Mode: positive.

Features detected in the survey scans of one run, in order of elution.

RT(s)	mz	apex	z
971	548.521	3.0e1	-
971	539.523	2.2e1	-
971	182.193	2.0e1	-
971	706.720	1.4e1	-
971	101.012	1.2e1	-
971	530.481	9.1e0	-
971	129.989	8.8e0	-
971	740.694	6.1e0	-
972	562.533	3.3e1	-
972	581.593	2.6e1	-
972	100.009	1.8e1	-
972	102.072	1.1e1	-
972	142.099	1.1e1	-
972	637.643	2.3e1	-
972	110.018	2.1e1	-
972	663.675	1.5e1	-
972	284.299	1.1e1	-
973	590.564	4.2e1	-
973	587.533	1.7e1	-
973	170.090	1.3e1	-
973	638.659	2.6e1	-
973	584.609	1.3e1	-
973	672.667	1.2e1	-
973	393.307	1.1e1	-
973	491.426	8.4e0	-
974	662.665	3.0e1	-
974	588.547	3.0e1	-
974	624.642	2.8e1	-
974	602.561	2.7e1	-
974	142.991	1.8e1	-
974	215.124	1.5e1	-
974	559.501	1.2e1	-
974	486.509	1.1e1	-
974	441.298	6.1e0	-
974	618.585	3.0e1	-
974	223.987	2.7e1	-
974	603.552	1.7e1	-
974	245.881	1.6e1	-
974	505.457	1.1e1	-
975	620.616	3.9e1	-
975	608.617	3.5e1	-
975	676.676	2.8e1	-
975	124.089	7.4e0	-
975	140.994	3.2e1	-
975	540.550	3.0e1	-
975	535.497	1.8e1	-
975	101.509	9.1e0	-
976	648.650	3.0e1	-
976	674.631	1.5e1	-
976	102.089	1.2e1	-
976	536.512	2.7e1	-
976	112.087	2.4e1	-
976	512.510	2.2e1	-
976	284.916	2.1e1	-
976	589.541	1.8e1	-
977	564.550	4.2e1	1
977	628.566	2.0e1	-
977	688.675	1.7e1	-
977	728.714	5.2e0	-
977	550.543	3.8e1	-
977	273.169	2.9e1	-
977	690.690	1.7e1	-
977	511.497	1.6e1	-
977	572.505	1.5e1	-
977	171.143	1.1e1	-
977	668.603	1.0e1	-
977	457.321	8.4e0	-
978	568.581	3.7e1	-
978	103.958	2.6e1	-
978	105.951	1.1e1	-
978	602.564	3.0e1	-
978	650.659	2.7e1	-
979	568.581	3.7e1	-
979	578.572	3.7e1	-
979	567.569	2.5e1	-
979	563.528	2.0e1	-
979	663.658	1.2e1	-
979	592.575	3.8e1	-
979	508.485	2.0e1	-
979	561.521	1.5e1	-
979	714.689	1.4e1	-
979	101.508	8.1e0	-
979	529.471	6.1e0	-
980	652.650	2.3e1	-
980	587.523	1.9e1	-
980	301.161	1.4e1	-
980	391.289	1.2e1	-
980	717.732	1.0e1	-
980	566.561	3.8e1	-
980	620.598	3.7e1	-
980	630.586	2.4e1	-
980	284.911	1.7e1	-
980	112.518	1.7e1	-
980	730.757	5.2e0	-
981	582.595	3.8e1	-
981	640.580	1.5e1	-
981	474.360	5.1e0	-
981	184.986	3.8e1	-
981	182.192	2.6e1	-
981	635.628	1.7e1	-
981	574.531	1.6e1	-
981	453.787	1.2e1	-
981	142.991	1.2e1	-
981	124.082	9.1e0	-
982	223.993	2.2e1	-
982	399.316	1.8e1	-
982	608.613	4.0e1	-
982	636.648	3.1e1	-
982	607.594	2.5e1	-
982	129.994	6.1e0	-
982	726.614	5.1e0	-
983	115.966	9.1e0	-
983	500.523	8.1e0	-
983	580.580	3.7e1	-
983	538.534	3.3e1	-
983	103.957	2.4e1	-
983	676.669	2.0e1	-
983	102.094	1.5e1	-
983	586.527	1.3e1	-
983	927.251	1.2e1	-
984	618.595	3.7e1	-
984	143.961	3.5e1	-
984	591.551	1.9e1	-
984	170.099	1.4e1	-
984	590.560	3.3e1	-
984	644.624	2.3e1	-
984	574.542	2.1e1	-
984	113.016	1.1e1	-
985	110.016	1.8e1	-
985	259.155	1.5e1	-
985	612.513	1.4e1	-
985	141.963	4.1e1	-
985	602.558	2.5e1	-
985	609.627	1.7e1	-
985	105.957	1.4e1	-
985	721.376	9.1e0	-
986	632.611	2.9e1	-
986	145.955	1.5e1	-
986	555.573	1.1e1	-
986	624.642	2.1e1	-
986	229.137	1.8e1	-
986	533.482	1.2e1	-
986	282.224	1.0e1	-
986	681.701	9.1e0	-
987	139.989	3.6e1	-
987	575.393	1.0e1	-
987	562.536	2.8e1	-
987	522.501	2.1e1	-
987	593.587	1.9e1	-
987	585.515	1.3e1	-
988	217.105	2.9e1	-
988	715.199	1.2e1	-
988	550.543	2.8e1	-
988	170.096	1.6e1	-
989	612.187	4.0e1	-
989	608.613	3.4e1	-
989	598.593	1.8e1	-
989	565.539	1.7e1	-
989	584.485	1.4e1	-
990	624.207	4.2e1	1
990	182.194	2.6e1	-
990	149.929	1.0e1	-
990	632.601	3.0e1	-
990	535.512	1.5e1	-
990	223.986	1.2e1	-
990	185.113	9.1e0	-
991	102.128	4.2e1	-
991	560.499	2.1e1	-
991	112.088	1.6e1	-
991	102.074	1.4e1	-
991	136.026	1.2e1	-
991	158.968	9.1e0	-
991	566.558	4.2e1	-
991	157.086	1.5e1	-
991	570.588	1.2e1	-
991	526.422	1.1e1	-
991	465.401	8.1e0	-
992	562.524	2.5e1	-
992	644.615	2.3e1	-
992	496.471	1.6e1	-
992	498.513	1.3e1	-
992	625.197	2.2e1	-
992	674.663	1.9e1	-
992	243.887	1.7e1	-
992	617.583	1.7e1	-
992	570.467	1.6e1	-
992	642.587	1.6e1	-
992	112.517	1.4e1	-
993	606.605	3.3e1	-
993	604.578	3.3e1	-
993	564.562	2.8e1	-
993	540.542	2.2e1	-
993	686.654	2.0e1	-
993	620.616	3.8e1	-
993	622.617	3.3e1	-
993	554.563	3.1e1	-
993	534.493	1.8e1	-
994	552.548	3.3e1	-
994	215.128	2.0e1	-
994	532.486	1.7e1	-
994	613.198	1.7e1	-
994	452.393	1.1e1	-
994	675.658	1.1e1	-
994	384.360	5.1e0	-
994	563.533	2.3e1	-
994	587.523	1.6e1	-
994	100.014	8.1e0	-
995	650.645	2.5e1	-
995	579.550	2.2e1	-
995	663.660	1.4e1	-
995	393.304	1.4e1	-
995	550.538	3.2e1	-
995	536.520	2.6e1	-
995	217.109	2.3e1	-
995	359.235	2.1e1	-
995	147.936	1.8e1	-
995	111.521	1.3e1	-
995	113.016	8.1e0	-
996	536.512	2.2e1	-
996	139.992	2.1e1	-
996	609.618	2.0e1	-
996	553.553	1.8e1	-
996	510.492	1.6e1	-
996	526.527	2.1e1	-
996	643.587	1.5e1	-
996	129.988	1.4e1	-
996	663.463	1.1e1	-
996	111.524	1.0e1	-
996	408.360	7.1e0	-
997	618.580	3.2e1	-
997	576.545	2.5e1	-
997	638.649	2.0e1	-
997	561.513	1.6e1	-
997	629.584	1.3e1	-
997	535.481	1.3e1	-
997	331.205	7.0e0	-
997	142.102	1.4e1	-
997	673.635	8.1e0	-
998	578.564	2.6e1	-
999	592.588	2.7e1	-
999	581.567	1.7e1	-
999	124.093	1.1e1	-
1000	620.609	3.2e1	-
1000	604.575	2.7e1	-
1000	569.588	1.0e1	-
1000	427.310	4.1e0	-
1001	564.548	3.2e1	-
1001	594.589	2.8e1	-
1001	662.661	2.6e1	-
1001	548.511	1.9e1	-
1001	678.695	1.6e1	-
1001	102.076	1.6e1	-
1001	783.584	3.9e1	1
1001	580.590	3.2e1	-
1001	624.654	1.9e1	-
1001	692.710	1.8e1	-
1001	540.547	1.7e1	-
1001	526.437	1.6e1	-
1001	147.932	1.1e1	-
1001	599.520	1.0e1	-
1002	590.565	2.9e1	-
1002	443.334	2.0e1	-
1002	112.016	1.9e1	-
1002	628.571	1.3e1	-
1002	582.591	3.1e1	-
1002	554.573	2.5e1	-
1002	487.365	2.1e1	-
1002	399.312	2.1e1	-
1003	523.492	1.5e1	-
1003	229.141	1.6e1	-
1003	670.635	1.4e1	-
1003	649.654	1.4e1	-
1004	524.523	2.3e1	-
1004	553.533	1.5e1	-
1004	610.176	9.3e0	-
1004	408.368	6.3e0	-
1004	182.190	3.2e1	-
1004	574.527	2.2e1	-
1004	406.325	1.8e1	-
1004	677.673	1.3e1	-
1005	624.619	2.4e1	-
1005	674.654	1.6e1	-
1005	583.595	1.4e1	-
1005	331.212	1.0e1	-
1005	497.470	7.1e0	-
1005	581.582	2.6e1	-
1005	569.576	2.0e1	-
1005	415.284	1.6e1	-
1005	597.611	1.5e1	-
1005	623.522	8.2e0	-
1005	243.121	7.1e0	-
1006	273.171	3.5e1	-
1006	562.529	2.3e1	-
1006	143.965	1.3e1	-
1006	436.354	1.1e1	-
1006	506.480	9.1e0	-
1006	564.551	2.5e1	-
1006	632.603	2.5e1	-
1007	552.549	2.8e1	-
1007	589.536	2.6e1	-
1007	136.024	1.4e1	-
1007	532.459	1.3e1	-
1007	566.571	3.3e1	-
1007	554.567	2.9e1	-
1007	684.654	1.3e1	-
1007	158.972	7.2e0	-
1008	146.980	4.1e1	-
1008	536.516	1.5e1	-
1008	593.597	1.4e1	-
1008	701.639	5.7e0	-
1008	594.593	3.9e1	-
1008	596.598	2.7e1	-
1008	648.623	2.1e1	-
1008	621.597	1.8e1	-
1008	139.986	1.0e1	-
1009	592.575	3.3e1	-
1009	578.557	3.1e1	-
1009	576.536	2.8e1	-
1009	650.667	2.2e1	-
1009	541.123	3.8e1	-
1009	157.087	1.6e1	-
1009	603.563	1.6e1	-
1009	535.488	1.1e1	-
1009	149.931	1.1e1	-
1009	540.152	1.1e1	-
1009	173.088	9.1e0	-
1009	555.564	8.9e0	-
1009	541.537	8.1e0	-
1010	406.333	2.1e1	-
1010	549.513	1.7e1	-
1010	112.018	1.5e1	-
1010	619.598	1.4e1	-
1010	498.489	1.3e1	-
1010	502.449	5.1e0	-
1010	551.537	2.0e1	-
1010	522.503	1.6e1	-
1010	700.641	1.6e1	-
1010	552.196	1.2e1	-
1011	550.186	2.4e1	-
1011	512.505	1.4e1	-
1011	617.580	1.3e1	-
1011	714.678	1.2e1	-
1011	499.495	7.3e0	-
1011	524.514	2.2e1	-
1011	674.630	1.7e1	-
1012	526.531	1.9e1	-
1012	663.648	1.7e1	-
1012	526.419	1.1e1	-
1012	146.984	3.7e1	-
1012	556.582	1.6e1	-
1012	603.552	1.6e1	-
1012	102.092	1.3e1	-
1013	620.614	3.3e1	-
1013	273.167	3.1e1	-
1013	640.570	1.7e1	-
1013	598.633	1.4e1	-
1013	393.298	3.9e1	-
1013	646.627	3.2e1	-
1013	546.497	1.6e1	-
1013	394.310	1.5e1	-
1013	105.958	9.1e0	-
1014	571.482	1.6e1	-
1014	534.511	1.4e1	-
1014	614.578	1.2e1	-
1014	657.601	1.0e1	-
1014	493.455	9.1e0	-
1014	243.126	7.1e0	-
1015	638.648	2.4e1	-
1015	577.554	2.0e1	-
1015	617.570	1.7e1	-
1015	524.507	1.6e1	-
1015	521.487	1.4e1	-
1015	355.281	1.7e1	-
1015	226.949	1.7e1	-
1015	701.683	1.3e1	-
1015	517.436	8.1e0	-
1016	399.300	2.2e1	-
1016	124.083	8.9e0	-
1016	304.979	7.1e0	-
1016	594.586	3.5e1	-
1016	565.559	2.2e1	-
1016	665.683	1.2e1	-
1016	555.568	1.0e1	-
1017	578.558	3.5e1	-
1017	436.364	1.3e1	-
1017	157.090	1.2e1	-
1017	141.953	1.1e1	-
1017	560.501	1.4e1	-
1017	547.503	9.1e0	-
1018	606.591	3.2e1	-
1018	536.526	2.1e1	-
1018	522.492	1.4e1	-
1018	149.937	8.1e0	-
1018	593.593	2.2e1	-
1018	664.666	1.9e1	-
1019	566.559	2.5e1	-
1019	562.534	2.3e1	-
1019	721.567	2.2e1	-
1019	149.023	1.3e1	-
1019	663.471	1.0e1	-
